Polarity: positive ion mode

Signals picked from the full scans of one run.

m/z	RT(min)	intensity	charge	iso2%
130.972	19.10	3.5e1	-	-
114.081	19.10	8.1e0	-	-
117.940	19.11	3.6e1	-	-
170.896	19.11	6.1e0	-	-
276.896	19.12	3.9e0	-	-
144.944	19.12	3.0e0	-	-
163.947	19.13	2.5e1	-	-
246.880	19.15	7.1e0	-	-
115.970	19.15	6.1e0	-	-
107.949	19.15	1.7e1	-	-
114.960	19.16	1.1e1	-	-
111.969	19.17	4.2e0	-	-
179.064	19.17	2.0e0	-	-
135.949	19.18	3.9e1	-	-
262.865	19.18	8.1e0	-	-
101.960	19.20	8.1e0	-	-
223.087	19.20	3.0e0	-	-
246.868	19.21	1.5e1	-	-
142.973	19.21	1.0e1	-	-
111.030	19.21	9.5e0	-	-
130.973	19.22	3.6e1	-	-
105.936	19.23	5.8e0	-	-
184.985	19.24	5.8e0	-	-
139.028	19.25	9.1e0	-	-
128.033	19.25	3.0e0	-	-
118.946	19.26	4.8e1	-	-
102.099	19.26	7.1e0	-	-
513.867	19.26	4.1e0	-	-
158.965	19.28	5.9e1	-	-
119.047	19.29	2.0e0	-	-
135.951	19.33	3.4e1	-	-
182.971	19.36	1.2e1	-	-
137.984	19.36	3.0e0	-	-
139.950	19.37	8.2e0	-	-
153.948	19.37	6.1e0	-	-
129.033	19.37	2.0e0	-	-
115.962	19.38	6.1e0	-	-
100.930	19.39	1.1e1	-	-
159.976	19.40	8.1e0	-	-
246.869	19.41	9.1e0	-	-
234.968	19.42	2.0e0	-	-
102.090	19.44	4.1e0	-	-
149.027	19.45	9.1e0	-	-
